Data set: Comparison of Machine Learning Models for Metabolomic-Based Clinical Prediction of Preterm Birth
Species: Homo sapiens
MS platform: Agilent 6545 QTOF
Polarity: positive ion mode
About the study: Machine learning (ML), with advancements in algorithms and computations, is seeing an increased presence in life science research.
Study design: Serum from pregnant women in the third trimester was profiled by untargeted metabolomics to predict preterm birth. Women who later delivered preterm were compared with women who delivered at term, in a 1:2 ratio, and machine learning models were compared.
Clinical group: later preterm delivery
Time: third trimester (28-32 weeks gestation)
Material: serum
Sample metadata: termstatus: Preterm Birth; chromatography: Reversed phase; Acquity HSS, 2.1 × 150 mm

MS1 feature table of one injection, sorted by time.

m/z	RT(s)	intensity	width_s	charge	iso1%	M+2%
215.140	74	7.4e2	4	-	-	-
124.076	74	7.4e2	3	-	-	-
130.526	74	6.8e2	6	-	-	-
204.124	74	6.0e2	3	-	-	-
214.107	74	4.1e2	2	-	-	-
146.118	74	3.6e2	3	-	-	-
260.160	74	3.4e2	2	-	-	-
116.106	74	2.9e2	2	-	-	-
176.065	74	9.6e2	5	-	-	-
172.133	74	8.5e2	4	-	-	-
98.059	74	7.9e2	3	-	-	-
305.120	74	7.3e2	6	-	-	-
143.032	74	6.9e2	7	-	-	-
243.083	74	5.9e2	8	-	-	-
314.120	74	5.4e2	6	-	-	-
233.982	74	5.0e2	3	-	-	-
411.182	74	4.5e2	5	-	-	-
225.123	74	4.3e2	4	-	-	-
303.030	74	4.2e2	4	-	-	-
260.079	74	4.1e2	3	-	-	-
284.109	74	3.6e2	5	-	-	-
229.974	74	3.0e2	2	-	-	-
232.026	74	2.9e2	2	-	-	-
233.099	75	1.0e3	6	-	-	-
174.014	75	4.7e2	5	-	-	-
241.000	75	4.7e2	5	-	-	-
224.090	75	4.5e2	5	-	-	-
122.097	75	4.4e2	5	-	-	-
250.105	75	4.3e2	2	-	-	-
85.510	75	4.3e2	6	-	-	-
273.094	75	4.2e2	7	-	-	-
471.230	75	3.6e2	6	-	-	-
178.122	75	3.4e2	4	-	-	-
219.017	75	1.2e3	4	-	-	-
240.084	75	8.0e2	7	-	-	-
365.141	75	6.1e2	7	-	-	-
149.012	75	3.6e2	13	-	-	-
203.089	75	1.2e3	7	-	-	-
199.058	75	1.1e3	7	-	-	-
201.073	75	7.4e2	8	-	-	-
275.109	75	7.2e2	6	-	-	-
117.054	75	6.7e2	4	-	-	-
353.012	75	3.3e2	2	-	-	-
107.523	76	5.1e2	3	-	-	-
333.045	76	5.1e2	7	-	-	-
210.074	76	3.0e2	4	-	-	-
223.047	76	2.9e2	2	-	-	-
215.089	76	5.7e2	9	-	-	-
110.975	76	3.0e2	5	-	-	-
168.063	76	3.4e2	8	-	-	-
196.973	76	2.7e2	2	-	-	-
176.029	76	3.4e2	4	-	-	-
189.956	76	2.5e2	3	-	-	-
195.074	77	4.1e2	7	-	-	-
146.997	77	4.5e2	7	-	-	-
127.072	77	3.6e2	15	-	-	-
163.047	77	4.3e2	4	-	-	-
293.146	78	6.0e2	7	-	-	-
249.028	78	3.7e2	3	-	-	-
290.090	78	3.3e2	8	-	-	-
116.964	78	3.0e2	13	-	-	-
112.991	78	5.1e2	19	-	-	-
132.048	78	3.7e2	3	-	-	-
155.030	79	7.7e2	13	-	-	-
156.026	79	3.8e2	3	-	-	-
131.929	79	3.1e2	6	-	-	-
269.054	80	1.1e3	18	-	-	-
98.060	80	4.3e2	4	-	-	-
235.048	80	3.5e2	5	-	-	-
237.035	80	3.3e2	3	-	-	-
238.013	80	3.5e2	12	-	-	-
119.960	81	3.1e2	3	-	-	-
175.060	81	4.4e2	8	-	-	-
259.025	81	4.0e2	9	-	-	-
83.020	81	3.6e2	3	-	-	-
114.965	81	3.2e2	13	-	-	-
149.018	82	7.3e2	5	-	-	-
86.060	82	4.7e2	6	-	-	-
91.007	82	3.3e2	4	-	-	-
85.498	82	5.0e2	27	-	-	-
94.504	83	1.1e3	20	-	-	-
162.036	84	3.9e2	5	-	-	-
115.964	84	4.2e2	39	-	-	-
82.014	84	2.8e2	3	-	-	-
77.513	85	6.2e2	29	-	-	-
111.968	86	4.9e2	70	-	-	-
185.078	87	1.1e3	10	-	-	-
128.071	87	5.8e2	7	-	-	-
172.097	87	6.1e2	11	-	-	-
188.968	87	3.5e2	5	-	-	-
191.972	87	6.6e2	31	-	-	-
137.019	88	5.0e2	41	-	-	-
109.076	88	2.6e2	3	-	-	-
259.026	88	2.7e2	4	-	-	-
178.010	89	5.6e2	24	-	-	-
163.018	89	2.7e2	5	-	-	-
105.935	90	4.0e2	29	-	-	-
286.044	90	4.1e2	16	-	-	-
98.984	90	4.0e2	17	-	-	-
139.963	90	3.4e2	7	-	-	-
125.986	91	3.2e2	7	-	-	-
72.937	91	8.7e2	65	-	-	-
182.985	91	4.6e2	64	-	-	-
128.951	91	4.5e2	39	-	-	-
146.974	91	2.5e2	3	-	-	-
134.118	92	4.4e2	5	-	-	-
209.059	92	3.6e2	4	-	-	-
82.015	92	2.9e2	5	-	-	-
70.513	92	2.8e2	3	-	-	-
87.020	92	4.7e2	27	-	-	-
198.989	92	5.5e2	28	-	-	-
114.965	92	2.6e2	2	-	-	-
181.026	93	4.7e2	6	-	-	-
117.935	93	3.3e2	9	-	-	-
95.026	93	3.0e2	3	-	-	-
168.063	94	8.5e2	8	-	-	-
149.018	94	6.0e2	5	-	-	-
235.049	94	5.0e2	6	-	-	-
158.154	95	2.9e2	4	-	-	-
202.180	95	5.3e2	6	-	-	-
63.003	95	3.2e2	11	-	-	-
77.999	95	2.6e2	4	-	-	-
174.160	96	2.9e2	3	-	-	-
112.530	96	3.6e2	1	-	-	-
223.105	98	3.7e2	15	-	-	-
286.043	98	2.9e2	2	-	-	-
112.530	100	2.7e2	2	-	-	-
187.999	101	3.3e2	4	-	-	-
155.068	101	9.0e2	6	-	-	-
153.066	101	4.5e2	5	-	-	-
88.510	102	6.6e2	53	-	-	-
196.095	102	5.3e2	8	-	-	-
82.015	102	3.0e2	6	-	-	-
70.513	103	2.5e2	2	-	-	-
143.001	104	5.8e2	3	-	-	-
255.084	104	3.7e2	5	-	-	-
231.084	104	9.0e2	8	-	-	-
169.058	104	6.3e2	5	-	-	-
235.048	104	4.6e2	2	-	-	-
114.965	104	2.8e2	6	-	-	-
178.010	104	2.7e2	3	-	-	-
97.991	104	3.6e2	3	-	-	-
259.078	104	3.3e2	4	-	-	-
143.067	105	7.6e2	6	-	-	-
189.007	105	6.6e2	5	-	-	-
210.074	105	4.2e2	5	-	-	-
85.498	105	3.3e2	2	-	-	-
90.008	105	8.9e2	73	-	-	-
246.103	105	5.4e2	12	-	-	-
100.024	106	3.6e2	14	-	-	-
253.118	106	3.5e2	6	-	-	-
152.068	107	4.0e2	4	-	-	-
187.057	107	3.6e2	5	-	-	-
98.984	108	2.6e2	2	-	-	-
63.003	108	3.2e2	6	-	-	-
213.092	108	3.2e2	6	-	-	-
90.091	108	5.1e2	11	-	-	-
77.998	109	3.5e2	11	-	-	-
100.076	109	5.0e2	11	-	-	-
147.052	109	2.5e2	3	-	-	-
943.988	110	7.4e2	3	-	-	-
117.935	110	2.6e2	6	-	-	-
107.966	110	3.8e2	16	-	-	-
155.030	110	3.0e2	4	-	-	-
116.016	111	5.9e2	4	-	-	-
170.025	111	7.1e2	4	-	-	-
171.020	111	1.0e3	4	-	-	-
189.007	111	3.7e2	3	-	-	-
63.003	112	3.4e2	5	-	-	-
159.968	112	2.4e2	3	-	-	-
182.079	112	5.4e2	6	-	-	-
204.123	112	4.5e2	5	-	-	-
87.019	113	3.7e2	4	-	-	-
98.984	114	2.5e2	2	-	-	-
105.935	114	4.0e2	7	-	-	-
102.015	115	3.2e2	3	-	-	-
139.034	115	5.1e2	6	-	-	-
231.017	115	3.1e2	3	-	-	-
113.523	115	8.9e2	5	-	-	-
185.013	115	3.2e2	3	-	-	-
143.001	115	2.9e2	3	-	-	-
77.513	116	4.1e2	8	-	-	-
141.072	116	6.1e2	14	-	-	-
201.074	116	3.2e2	6	-	-	-
107.966	116	3.1e2	5	-	-	-
189.013	117	6.3e2	4	-	-	-
199.058	119	8.9e2	6	-	-	-
144.048	120	7.0e2	4	-	-	-
80.993	120	8.6e2	149	-	-	-
220.935	120	2.7e2	2	-	-	-
155.030	121	2.4e2	5	-	-	-
190.105	121	1.1e3	8	-	-	-
120.980	122	7.0e2	35	-	-	-
107.966	122	3.8e2	8	-	-	-
91.007	122	2.9e2	4	-	-	-
82.014	122	2.9e2	3	-	-	-
98.984	123	3.1e2	7	-	-	-
137.019	123	3.0e2	2	-	-	-
267.134	123	2.8e2	4	-	-	-
189.043	125	9.8e2	4	-	-	-
89.940	125	5.1e2	22	-	-	-
227.052	125	3.6e2	6	-	-	-
70.513	125	3.2e2	3	-	-	-
63.003	125	3.0e2	2	-	-	-
305.085	125	3.6e2	8	-	-	-
137.018	127	2.9e2	3	-	-	-
214.918	127	3.9e2	8	-	-	-
105.935	128	3.3e2	10	-	-	-
186.074	129	3.1e2	3	-	-	-
247.049	131	2.6e2	2	-	-	-
99.044	131	4.0e2	4	-	-	-
98.984	131	2.8e2	2	-	-	-
70.513	132	3.1e2	7	-	-	-
244.994	132	2.5e2	3	-	-	-
155.001	132	5.1e2	3	-	-	-
173.013	132	3.6e2	3	-	-	-
128.951	132	3.3e2	7	-	-	-
157.047	133	9.2e2	5	-	-	-
98.518	133	5.0e2	5	-	-	-
139.036	133	4.7e2	5	-	-	-
168.046	134	4.4e2	4	-	-	-
88.952	134	3.9e2	63	-	-	-
74.975	136	6.7e2	66	-	-	-
115.964	136	4.8e2	32	-	-	-
107.966	136	4.0e2	15	-	-	-
105.935	136	2.9e2	8	-	-	-
56.964	137	5.1e2	73	-	-	-
130.086	138	4.8e2	4	-	-	-
229.104	138	3.3e2	5	-	-	-
214.918	138	3.7e2	27	-	-	-
63.003	138	3.2e2	13	-	-	-
98.984	139	3.0e2	8	-	-	-
128.951	139	3.0e2	8	-	-	-
171.063	140	7.1e2	10	-	-	-
164.032	140	5.6e2	4	-	-	-
117.935	141	4.2e2	3	-	-	-
169.047	141	3.8e2	3	-	-	-
195.082	141	1.0e3	13	-	-	-
82.015	141	3.4e2	3	-	-	-
90.976	142	5.7e2	124	-	-	-
185.079	142	4.6e2	20	-	-	-
202.144	142	3.4e2	4	-	-	-
94.504	142	3.0e2	3	-	-	-
243.083	142	6.3e2	6	-	-	-
100.112	142	3.4e2	4	-	-	-
234.133	143	7.1e2	8	-	-	-
224.089	143	3.4e2	4	-	-	-
227.186	144	7.4e2	5	-	-	-
136.075	144	4.8e2	5	-	-	-
192.065	144	3.9e2	3	-	-	-
201.073	145	5.1e2	4	-	-	-
130.086	145	7.9e2	3	-	-	-
163.034	146	7.4e2	4	-	-	-
152.068	146	4.1e2	5	-	-	-
111.091	146	4.1e2	3	-	-	-
168.064	146	3.9e2	6	-	-	-
77.998	147	3.8e2	20	-	-	-
328.138	147	4.8e2	10	-	-	-
175.107	147	3.1e2	3	-	-	-
169.047	148	7.5e2	5	-	-	-
323.156	148	6.4e2	10	-	-	-
93.070	148	4.4e2	4	-	-	-
188.069	148	8.4e2	4	-	-	-
91.054	148	7.5e2	5	-	-	-
250.038	148	5.8e2	5	-	-	-
63.003	149	3.2e2	6	-	-	-
306.150	149	4.6e2	19	-	-	-
222.127	153	8.0e2	5	-	-	-
164.920	153	3.7e2	7	-	-	-
82.015	153	3.9e2	12	-	-	-
189.043	154	6.7e2	4	-	-	-
229.068	154	6.3e2	8	-	-	-
199.058	154	8.2e2	5	-	-	-
92.536	154	5.2e2	4	-	-	-
69.515	155	5.4e2	180	-	-	-
214.077	156	8.3e2	6	-	-	-
182.985	156	3.5e2	15	-	-	-
224.090	156	3.8e2	5	-	-	-
184.028	156	3.2e2	3	-	-	-
114.092	157	4.3e2	5	-	-	-
94.504	157	3.0e2	3	-	-	-
100.998	157	5.2e2	134	-	-	-
158.118	157	3.4e2	2	-	-	-
90.028	157	5.5e2	6	-	-	-
173.080	157	3.9e2	4	-	-	-
203.053	158	8.5e2	5	-	-	-
77.998	158	3.9e2	7	-	-	-
169.047	158	3.7e2	3	-	-	-
90.091	158	7.6e2	9	-	-	-
70.513	158	3.6e2	3	-	-	-
133.105	158	4.4e2	7	-	-	-
285.177	159	4.3e2	2	-	-	-
63.004	159	3.9e2	6	-	-	-
111.968	159	3.7e2	8	-	-	-
164.920	159	3.2e2	9	-	-	-
82.022	160	2.8e2	2	-	-	-
125.071	160	4.2e2	4	-	-	-
214.917	161	3.3e2	7	-	-	-
91.006	161	2.6e2	2	-	-	-
70.513	161	3.1e2	5	-	-	-
187.094	162	4.0e2	5	-	-	-
186.074	162	3.4e2	5	-	-	-
117.935	163	3.1e2	2	-	-	-
111.968	163	3.7e2	3	-	-	-
334.173	164	5.0e2	5	-	-	-
63.003	164	3.5e2	3	-	-	-
120.531	165	4.1e2	3	-	-	-
205.044	165	7.5e2	5	-	-	-
307.162	165	3.9e2	3	-	-	-
261.121	166	4.1e2	14	-	-	-
320.157	166	3.9e2	4	-	-	-
128.951	166	3.4e2	21	-	-	-
91.006	166	3.3e2	2	-	-	-
321.141	166	7.3e2	4	-	-	-
88.952	166	3.3e2	11	-	-	-
299.159	166	3.5e2	4	-	-	-
164.068	167	4.0e2	4	-	-	-
100.024	167	4.8e2	101	-	-	-
205.094	167	3.2e2	2	-	-	-
168.063	168	9.4e2	4	-	-	-
224.127	168	3.2e2	4	-	-	-
202.144	168	9.8e2	4	-	-	-
194.117	168	4.0e2	37	-	-	-
77.998	168	3.1e2	2	-	-	-
164.920	169	2.8e2	3	-	-	-
207.088	169	3.8e2	4	-	-	-
224.090	170	4.3e2	5	-	-	-
185.078	170	7.3e2	6	-	-	-
229.070	170	9.1e2	5	-	-	-
214.918	170	3.7e2	11	-	-	-
147.053	171	4.4e2	5	-	-	-
215.089	171	4.0e2	3	-	-	-
111.968	171	3.4e2	17	-	-	-
171.063	172	8.9e2	4	-	-	-
244.155	172	4.1e2	2	-	-	-
319.138	172	3.5e2	3	-	-	-
211.094	172	4.3e2	4	-	-	-
197.078	172	3.4e2	4	-	-	-
167.067	173	9.3e2	4	-	-	-
200.071	173	4.6e2	3	-	-	-
123.092	173	9.6e2	31	-	-	-
63.003	173	3.4e2	3	-	-	-
220.934	173	3.4e2	4	-	-	-
257.099	173	3.3e2	3	-	-	-
82.014	173	2.9e2	7	-	-	-
107.966	173	2.9e2	2	-	-	-
302.147	173	4.8e2	3	-	-	-
290.159	174	2.6e2	1	-	-	-
199.094	175	5.1e2	7	-	-	-
102.091	175	9.3e2	4	-	-	-
117.039	175	7.6e2	4	-	-	-
279.074	175	6.0e2	4	-	-	-
209.078	175	4.9e2	5	-	-	-
194.079	175	4.4e2	3	-	-	-
82.021	175	2.9e2	7	-	-	-
243.083	176	8.3e2	6	-	-	-
164.068	176	6.1e2	5	-	-	-
219.053	176	5.1e2	3	-	-	-
105.935	176	2.3e2	2	-	-	-
117.935	176	2.8e2	4	-	-	-
164.920	176	2.7e2	3	-	-	-
268.116	177	2.9e2	2	-	-	-
125.107	177	6.8e2	5	-	-	-
273.094	177	4.7e2	4	-	-	-
122.097	177	3.9e2	8	-	-	-
116.070	177	8.9e2	4	-	-	-
128.951	177	3.5e2	17	-	-	-
91.006	177	3.5e2	4	-	-	-
240.141	177	2.9e2	2	-	-	-
181.047	178	5.4e2	3	-	-	-
120.081	178	2.6e2	3	-	-	-
180.063	178	3.2e2	6	-	-	-
437.311	178	2.9e2	3	-	-	-
305.146	178	2.8e2	2	-	-	-
183.063	178	5.3e2	4	-	-	-
178.122	178	4.7e2	31	-	-	-
137.971	179	2.7e2	3	-	-	-
82.014	179	3.4e2	2	-	-	-
231.084	180	5.9e2	3	-	-	-
245.099	180	7.8e2	5	-	-	-
305.119	180	3.8e2	4	-	-	-
197.078	180	3.1e2	3	-	-	-
185.042	180	1.1e3	4	-	-	-
220.934	180	2.7e2	4	-	-	-
226.104	181	6.2e2	5	-	-	-
231.120	181	6.4e2	3	-	-	-
70.513	181	3.6e2	4	-	-	-
146.118	182	3.1e2	2	-	-	-
232.154	182	9.5e2	4	-	-	-
173.078	183	3.8e2	4	-	-	-
192.063	183	6.1e2	3	-	-	-
257.099	183	4.1e2	11	-	-	-
82.021	183	2.8e2	3	-	-	-
167.068	183	7.2e2	3	-	-	-
185.078	184	6.1e2	5	-	-	-
431.225	184	7.3e2	3	-	-	-
183.073	184	5.5e2	3	-	-	-
107.966	184	3.8e2	14	-	-	-
229.068	184	1.1e3	4	-	-	-
117.935	184	3.2e2	7	-	-	-
